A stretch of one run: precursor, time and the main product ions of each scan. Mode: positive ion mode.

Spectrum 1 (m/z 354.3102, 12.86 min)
103.0270 318
164.1811 44
175.1061 243
263.3271 61
264.1001 29
266.9675 238
291.1049 46
294.3558 29
296.2210 43
309.2778 249
309.9760 35
318.3307 999
319.1839 38
320.2487 30
326.3353 29
336.4131 298
337.3495 346
344.7363 80

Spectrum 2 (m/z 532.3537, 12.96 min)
319.1089 40
375.1713 999
431.2339 826
487.2965 300
532.3544 57

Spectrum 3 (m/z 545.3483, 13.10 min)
171.0813 116
184.9167 131
221.0555 169
328.9631 141
357.2121 253
410.0972 112
447.3036 907
460.2302 303
468.0742 123
481.7435 357
486.9606 257
501.1870 246
502.3513 120
503.7067 135
509.2441 234
513.4355 135
527.2690 999
528.2119 234

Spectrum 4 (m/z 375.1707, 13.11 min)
263.0464 999
319.1090 894
375.1714 214

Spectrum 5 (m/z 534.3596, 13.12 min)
128.0229 19
140.0010 18
238.2078 17
251.9850 18
319.1118 24
320.1077 27
375.1715 174
376.1742 732
377.1773 999
431.2327 46
432.2371 445
433.2400 989
445.9612 19
488.3014 73
489.3029 394
512.9381 18
529.5925 21
534.3578 77

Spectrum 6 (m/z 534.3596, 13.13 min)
431.2529 11
432.2444 80
433.2432 168
488.2826 176
489.3011 999

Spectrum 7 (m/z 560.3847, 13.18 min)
177.2058 168
369.4547 165
404.2199 248
456.3091 191
471.6880 187
476.3060 330
478.3668 148
480.2100 151
488.1218 216
498.4145 182
501.1559 443
503.4460 296
516.3842 999
525.4674 224
529.4483 290
531.2641 174
543.4424 516
544.4015 561

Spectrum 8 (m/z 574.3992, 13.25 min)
339.7385 49
389.3336 224
431.2842 152
433.3788 89
459.4088 69
486.6561 53
487.3544 999
499.4384 61
511.4077 55
512.1239 83
516.4458 186
529.3603 378
532.4743 81
533.3930 72
556.3491 594
557.4356 95
562.2189 60
565.2827 176

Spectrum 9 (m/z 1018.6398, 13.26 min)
431.4158 35
509.2155 25
531.3160 999
532.3226 869
533.0924 40
653.5281 44
666.4353 24
796.1942 29
802.2065 23
809.5458 24
931.5966 73
933.2502 37
957.7076 36
959.5403 35
981.4913 50
986.6534 25
1001.6713 95
1018.6288 482

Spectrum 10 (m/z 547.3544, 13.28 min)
362.2484 60
367.0707 48
407.2722 78
418.2805 78
442.2607 46
449.2908 113
484.5023 63
485.4707 79
487.2571 999
488.3126 330
501.2618 55
502.4300 234
504.2850 72
505.1934 47
526.2019 54
529.2756 560
530.4367 960
538.8206 98

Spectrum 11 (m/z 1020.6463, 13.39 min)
236.1882 88
511.7639 79
531.3544 537
532.3319 999
533.2780 691
534.3005 210
655.0760 72
767.2435 62
817.8469 91
882.1816 79
885.7041 102
933.4912 99
954.1820 180
958.5581 156
960.9972 65
979.3901 78
1002.7419 211
1004.2878 209

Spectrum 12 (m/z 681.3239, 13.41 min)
194.9383 999
310.3466 23
453.2572 30
463.9474 32
473.0318 27
496.4474 27
498.7051 25
531.5196 20
553.4742 19
582.8304 20
583.4449 42
594.1221 21
623.5562 58
638.9811 40
648.2341 34
654.7095 28
663.4713 135
664.3711 134

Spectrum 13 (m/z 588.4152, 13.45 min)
487.3924 143
488.3027 104
489.4010 88
516.9318 82
525.3102 173
528.4611 107
530.3773 92
531.3525 199
532.4246 122
543.2610 146
547.1474 130
548.2456 126
552.2747 85
553.1376 785
569.3754 125
570.5070 754
571.3214 999
572.9929 110

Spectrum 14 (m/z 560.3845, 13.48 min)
274.2865 64
383.2308 88
403.3633 211
431.2538 220
431.9577 60
437.4457 127
460.5199 64
487.3521 842
497.0526 156
498.5269 63
501.4408 81
504.2428 85
515.4324 999
525.3543 64
528.0800 143
542.9532 236
543.9365 230
552.2015 126

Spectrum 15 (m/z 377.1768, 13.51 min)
263.0464 173
264.0497 629
265.0520 799
319.1088 28
320.1123 344
321.1151 999
377.1778 267

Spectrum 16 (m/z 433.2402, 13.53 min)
98.9841 999
147.1168 40
208.9526 203
210.9497 256
212.9472 24
223.0520 15
225.0961 17
244.9969 92
279.1154 22
320.1122 36
320.9183 48
321.0274 45
321.1138 41
322.9164 26
376.1735 64
377.0904 73
377.1769 181
433.2380 14

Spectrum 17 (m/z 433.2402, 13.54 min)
211.0186 16
279.1793 17
320.9417 133
322.8962 140
375.2383 14
376.1858 342
377.1476 999
378.2156 18

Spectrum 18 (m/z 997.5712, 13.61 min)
101.9158 37
133.0361 41
142.8310 32
200.7859 37
248.7570 41
430.2068 40
477.3260 48
509.2787 450
510.2813 999
511.2843 579
526.9258 47
529.8864 36
551.3073 46
749.0995 41
772.9490 50
783.0143 44
858.8447 46
922.0080 49

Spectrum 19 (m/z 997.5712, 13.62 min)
453.4103 10
509.2892 500
510.3065 999
511.2975 471
941.4967 21
979.7277 28

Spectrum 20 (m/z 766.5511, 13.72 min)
121.0645 16
133.0856 82
147.0809 14
165.0913 16
177.1129 16
247.2048 38
280.2630 14
291.2314 46
319.1088 101
375.1713 999
431.2337 368
487.2967 46

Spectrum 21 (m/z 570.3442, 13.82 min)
104.1069 48
105.1103 14
106.0497 11
124.9996 19
184.0731 999
185.0768 318
186.0774 196
227.2009 11
385.2736 10
552.3353 14

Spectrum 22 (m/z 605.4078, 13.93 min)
134.9856 74
219.2527 50
221.1452 135
265.2287 494
321.2049 135
323.2687 50
361.3609 88
502.3303 51
505.3254 64
530.9857 101
542.2662 78
545.3524 194
546.4236 128
547.3978 999
549.2092 193
562.3433 62
587.4214 429
588.4455 106

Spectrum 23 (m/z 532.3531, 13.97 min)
319.1090 26
320.1122 36
375.1713 510
376.1747 999
431.2335 243
432.2374 886
487.2971 28
488.2999 363

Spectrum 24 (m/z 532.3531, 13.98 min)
376.1649 11
431.2134 65
432.2403 214
487.3332 132
488.2686 999
488.9057 40

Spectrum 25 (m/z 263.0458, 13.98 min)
109.1234 93
141.1754 130
151.1085 71
161.9599 81
165.1530 121
174.1680 83
186.1425 136
189.2329 105
202.9427 89
217.2039 138
218.1660 144
221.2531 112
222.0472 91
234.2860 83
235.1701 112
244.2355 160
245.2159 999
246.0234 145

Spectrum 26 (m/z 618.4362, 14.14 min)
231.1258 269
264.9632 192
387.1903 639
409.3591 337
429.8648 78
431.1479 133
435.2809 384
444.2823 355
447.3643 401
451.2114 197
455.4884 116
520.2035 274
528.3331 375
531.1312 278
556.2245 317
573.4047 999
600.2286 751

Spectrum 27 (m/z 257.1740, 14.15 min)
95.0853 880
102.0911 968
109.1011 999
201.1850 769
239.1782 700

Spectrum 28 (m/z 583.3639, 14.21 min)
225.1253 102
299.1140 98
341.0076 172
487.3788 235
491.3024 191
509.0981 158
510.2784 141
512.7742 146
523.2786 179
524.3405 443
525.3301 999
527.3745 180
540.9937 134
549.2749 313
561.2415 104
564.6109 145
565.2731 637
566.6475 338

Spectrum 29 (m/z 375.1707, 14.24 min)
263.0464 499
319.1089 999
375.1714 546

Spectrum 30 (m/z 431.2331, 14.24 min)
98.9840 49
263.0462 415
319.1090 999
375.1713 637

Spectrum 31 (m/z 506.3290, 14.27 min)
98.9457 39
100.1359 47
105.8599 41
155.0101 45
187.1770 37
194.0597 53
310.1453 46
342.3892 45
375.1624 221
376.1749 420
377.1779 545
415.1955 55
432.2366 251
433.2410 999
473.4821 48
488.2893 48
489.3033 719
504.3171 60

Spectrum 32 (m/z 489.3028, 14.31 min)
92.9096 22
136.1059 24
156.0587 20
190.2405 23
243.8950 22
285.8882 25
319.1060 52
320.1126 128
321.1164 123
338.9481 20
374.1445 27
375.1742 71
376.1744 665
377.1776 999
431.2221 57
432.2269 34
433.2415 197

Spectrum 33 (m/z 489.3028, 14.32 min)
192.9810 13
376.1821 102
377.1274 85
432.2095 317
433.2376 999
433.8437 19
443.3033 15

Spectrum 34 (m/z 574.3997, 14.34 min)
291.1726 50
315.3041 36
361.2455 60
383.0759 29
389.2875 999
404.4177 33
431.3265 46
487.2469 521
518.0989 53
529.4687 244
530.5280 25
538.9387 26
539.7924 56
543.9895 61
556.2360 317
557.1778 61
558.4373 53
564.8948 65

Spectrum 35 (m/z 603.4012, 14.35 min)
227.1861 197
265.1983 446
369.2765 134
474.2162 358
517.4520 226
527.3262 369
529.1325 178
543.1605 999
544.5175 322
545.4347 813
547.2761 662
560.3000 374
561.1617 241
567.5507 200
571.5256 261
585.3555 343
586.4304 284
594.5021 869

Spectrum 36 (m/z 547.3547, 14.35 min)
104.1065 56
124.9992 46
184.0730 999
185.0765 535
186.0776 477
187.0804 91
265.3095 42
319.9364 53
375.1599 166
376.1768 58
409.8645 44
411.9985 60
425.2107 39
431.2249 107

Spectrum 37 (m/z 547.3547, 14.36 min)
164.0522 23
184.0053 344
185.0399 179
186.0898 333
186.7749 37
379.3546 25
407.2525 80
425.2978 32
474.3661 15
487.2636 569
488.3480 170
502.4706 98
504.2276 23
505.2272 999
506.0869 35
527.3356 80
529.3421 953
530.4232 542

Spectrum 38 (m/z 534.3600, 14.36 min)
104.0669 26
189.9945 27
263.0371 43
273.9670 35
321.1111 51
375.1646 52
376.1747 315
377.1775 822
377.3764 31
378.1799 939
409.9682 31
432.2374 103
433.2406 507
434.2428 999
480.3176 31
489.3024 75
490.3060 406

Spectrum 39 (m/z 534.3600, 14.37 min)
378.2082 11
432.2664 14
433.3683 109
434.2250 169
434.9851 10
489.2586 218
490.3097 999
491.2306 12

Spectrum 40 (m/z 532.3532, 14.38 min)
319.1084 40
375.1710 999
431.2336 778
487.2961 287
532.3537 48

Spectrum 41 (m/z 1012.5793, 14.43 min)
413.1783 172
451.3276 78
504.4031 111
525.1287 46
549.1551 69
598.3676 58
829.6550 55
840.6021 106
902.3445 112
951.2947 252
953.4813 327
955.5173 999
956.4440 856
957.4023 262
958.2188 72
978.0757 57
994.4812 155
1005.1167 129

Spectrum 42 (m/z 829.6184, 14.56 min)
265.2668 226
473.0783 215
531.3511 961
532.3849 492
567.4818 573
568.3881 208
613.9738 167
638.4655 243
676.2842 228
742.6602 593
749.4790 528
770.1774 456
771.1166 172
782.9321 293
793.5260 665
794.4695 182
811.4442 999
812.4514 405

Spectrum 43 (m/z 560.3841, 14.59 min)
316.3136 136
364.3578 145
419.3229 999
431.5280 120
439.3006 193
447.0019 180
454.3466 154
468.9434 124
487.4576 409
497.3580 385
499.0162 186
515.3350 533
524.2239 187
525.3924 585
541.2159 161
542.3159 328
543.2888 831
551.8933 280

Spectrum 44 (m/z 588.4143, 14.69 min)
172.1187 66
405.3017 46
447.2285 221
448.1374 63
485.2005 999
487.2783 79
507.3411 51
525.3358 87
527.2219 325
529.3165 73
543.3614 122
547.2090 52
552.5197 65
553.3679 59
569.4943 77
570.4562 317
571.4583 234
579.3608 77

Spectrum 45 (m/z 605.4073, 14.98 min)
247.1818 54
249.2237 102
265.2763 147
267.2646 149
293.3289 51
513.6121 55
516.9245 100
531.5378 78
544.1705 192
545.1695 144
546.4600 175
547.4000 999
549.2818 133
562.3405 71
565.2487 56
570.5571 113
587.5101 242
588.4017 69

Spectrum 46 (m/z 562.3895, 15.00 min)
162.1445 37
214.9397 107
232.9462 59
255.7110 33
275.9916 82
375.1679 213
384.1823 51
395.1011 311
396.1048 459
431.2337 86
451.1626 361
452.1676 999
464.6812 40
488.1838 111

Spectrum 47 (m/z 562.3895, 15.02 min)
275.9769 37
362.2644 76
421.4121 35
451.1900 508
452.1797 999
475.2932 28
477.2648 18
487.2639 114
488.3288 37
489.3715 18
501.1976 115
502.2750 18
504.3550 44
505.2847 35
506.3019 85
517.4073 21
544.4604 156
545.3048 82

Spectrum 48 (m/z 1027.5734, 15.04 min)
361.2147 129
385.3089 102
441.8447 17
502.2933 409
508.2847 65
518.6938 16
526.2531 999
609.4459 14
624.6328 17
648.3875 21
649.4883 20
841.6116 13
904.8416 15
965.5946 76
966.5476 380
984.5388 33
1009.4362 16
1010.3135 32

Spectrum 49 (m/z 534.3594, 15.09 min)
140.0077 12
150.0679 15
256.1318 13
263.0461 26
276.8535 13
285.0802 15
320.1116 35
321.1144 23
375.1722 150
375.2809 17
376.1744 755
377.1770 999
431.2305 51
432.2371 450
433.2403 951
488.3018 67
489.3024 470
534.3610 92

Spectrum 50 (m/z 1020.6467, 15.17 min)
267.7651 126
430.7277 55
532.2374 390
533.2929 999
552.3733 40
662.3607 309
671.5234 80
773.6562 99
825.3776 212
892.3918 220
909.4449 124

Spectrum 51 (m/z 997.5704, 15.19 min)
97.9770 16
195.8257 17
195.8656 15
208.8137 16
309.0323 18
321.2925 15
417.0470 16
426.3263 16
430.2090 18
504.3144 24
509.2783 502
510.2820 999
511.2844 531
711.8799 16

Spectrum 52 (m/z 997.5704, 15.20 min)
509.3441 802
510.4134 999
511.3240 486
884.9282 46
885.5645 33
938.6387 88
940.5895 166
941.5771 142
942.9207 34
950.9946 24
979.5626 14

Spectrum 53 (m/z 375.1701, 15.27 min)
263.0463 497
319.1089 999
375.1713 555

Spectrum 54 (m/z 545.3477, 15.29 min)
104.1069 500
105.1102 106
169.2212 24
184.0730 999
185.0767 158
269.7528 24
284.9273 23
319.1024 32
338.7987 25
375.1551 47
376.1686 26
416.0198 31
518.6233 23
526.3128 25
527.3309 75
532.3527 31
538.7506 28
545.3407 107

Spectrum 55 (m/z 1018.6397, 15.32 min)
531.2405 830
532.2282 999
533.0660 38
541.0977 37
566.4845 14
860.7274 13
865.6062 18
999.1399 60
1014.9735 34
1018.6398 260

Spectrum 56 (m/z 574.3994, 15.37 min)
315.2110 25
335.2752 50
364.4149 12
389.2899 999
391.1733 12
403.3200 58
404.0892 21
447.3249 18
469.3207 69
487.3336 193
488.2834 20
511.3385 42
529.4317 400
539.5016 14
555.5924 67
556.4124 280
557.1516 27
557.9359 16

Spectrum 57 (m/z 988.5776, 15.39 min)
352.2805 129
397.4376 164
502.2907 130
523.4050 209
659.9527 134
677.4702 137
707.3188 169
728.3436 171
744.7916 212
802.6620 104
812.4813 155
901.3118 465
902.5354 126
927.7380 184
942.5232 138
952.6542 126
970.7178 999
971.4497 156

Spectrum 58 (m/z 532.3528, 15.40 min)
319.1090 42
375.1717 999
431.2343 824
487.2968 298
532.3545 50

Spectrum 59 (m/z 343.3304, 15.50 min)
126.9694 204
171.1766 142
172.0423 66
214.0117 78
217.2179 80
243.0159 93
280.2726 67
286.1469 28
286.9838 406
297.2080 94
298.3050 969
307.2408 92
313.1107 128
325.2759 999

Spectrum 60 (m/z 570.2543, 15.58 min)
124.9372 10
133.0856 16
167.9794 258
184.0730 236
185.9900 34
373.2110 12
385.2733 15
509.2035 999
527.2137 48
570.2557 490

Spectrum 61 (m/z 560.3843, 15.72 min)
165.1079 62
424.4876 69
475.9385 122
487.4506 99
496.4958 125
497.4218 999
499.2448 396
500.5291 147
501.4925 106
502.3688 915
515.2857 836
516.3459 84
517.3488 274
525.3737 160
542.3734 508
543.3099 895
544.0345 83
551.2801 95

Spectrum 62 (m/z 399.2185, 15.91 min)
151.0730 73
159.1277 44
165.1638 222
177.1331 115
196.0882 54
199.0780 117
206.0829 71
232.1093 37
233.0066 97
235.1276 72
249.1012 227
260.2555 38
299.1426 999
316.1042 519
339.1962 81
343.2016 66
381.2611 349
382.2821 230

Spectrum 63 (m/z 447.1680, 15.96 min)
159.1083 25
176.9582 63
205.0771 21
215.0361 78
223.1009 117
241.1146 80
243.1629 18
258.9809 228
271.2385 95
279.0907 250
289.1990 47
307.2177 34
335.1026 730
391.0889 999
428.4165 22
429.3996 79
430.2910 26
431.1495 39

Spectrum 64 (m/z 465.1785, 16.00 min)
117.0097 183
128.9528 40
147.0201 81
175.0151 122
181.0260 106
195.0417 37
213.0519 103
231.0768 61
242.1740 46
259.0122 93
270.2419 45
275.0683 79
321.0293 101
331.1299 999
369.1820 103
377.0903 356
387.1921 198
433.1528 424

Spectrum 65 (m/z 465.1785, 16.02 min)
183.9962 24
195.0618 14
258.9471 126
331.0835 69
369.1219 27
377.0423 35
387.1612 620
387.8448 46
391.1254 17
407.3120 31
409.0958 323
419.4219 17
430.4697 22
433.1019 999
433.8417 30
446.2647 61
447.3102 306
448.3462 88

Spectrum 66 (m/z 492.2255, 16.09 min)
121.8977 28
128.9545 47
147.0901 27
195.0357 163
197.9442 29
244.0682 22
251.8847 28
259.0127 34
262.9757 29
276.8327 24
391.1024 44
406.9290 31
447.1688 999
460.9130 27

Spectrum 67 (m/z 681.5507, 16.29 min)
194.9898 232
212.1018 96
259.1833 124
276.2249 223
277.1259 223
278.1085 184
282.1602 570
294.1679 999
352.3069 405
353.2778 175
386.3358 117
449.3576 110
487.3689 106
525.4665 119
581.4620 160
605.5818 339
623.5086 505
663.4299 316

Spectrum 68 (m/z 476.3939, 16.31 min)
341.1851 31
413.2647 999
420.0198 25
431.2848 626
432.7184 19
433.4996 23
458.2532 77
459.1954 150

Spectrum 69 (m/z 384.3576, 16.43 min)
98.1077 184
103.0753 736
128.9535 645
178.1225 999
197.0022 380
206.0712 332
214.9135 208
218.1934 188
229.1253 193
314.3060 223
345.6684 214
381.8536 200

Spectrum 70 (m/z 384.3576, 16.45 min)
160.1745 113
192.1532 90
222.0775 127
248.1300 187
254.2719 100
255.1265 113
266.1782 120
271.2488 95
275.1972 91
299.0123 122
308.3373 95
322.0124 137
324.1161 248
328.1132 180
337.1209 124
339.3066 728
366.2577 999
367.3117 397

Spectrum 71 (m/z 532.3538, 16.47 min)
319.1091 40
375.1714 999
431.2340 837
487.2964 282
532.3549 51

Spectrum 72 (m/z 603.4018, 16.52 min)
95.0854 41
104.1068 23
107.0854 14
109.1011 30
121.1011 21
128.9534 19
135.1164 21
146.9814 544
265.2524 13
313.2729 260
335.2541 18
459.2469 999
518.3209 503

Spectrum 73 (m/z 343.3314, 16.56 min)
212.2499 148
213.1791 351
214.1367 286
216.9929 31
237.0844 31
243.0901 200
255.1637 41
271.2743 66
285.2094 94
287.1522 94
297.1690 57
298.2021 416
298.9942 31
311.1655 77
313.1707 59
315.3687 999
325.3492 266
326.1838 33

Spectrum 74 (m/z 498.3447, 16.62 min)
104.1070 59
105.1102 20
124.9997 13
184.0731 999
185.0768 389
186.0775 313
480.3352 30
498.3458 26

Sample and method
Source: Mus musculus
Acquired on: LTQ Orbitrap Velos
Preparation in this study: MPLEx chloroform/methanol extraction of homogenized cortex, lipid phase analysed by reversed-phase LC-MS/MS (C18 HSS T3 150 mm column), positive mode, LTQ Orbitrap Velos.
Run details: time: 1 days; treatment: mock (PBS); material: brain cortex; strain: C57BL/6J; method: LC-MS/MS lipidomics, positive mode, C18 150 mm; extract: MPLEx chloroform/methanol, lipid phase
Project: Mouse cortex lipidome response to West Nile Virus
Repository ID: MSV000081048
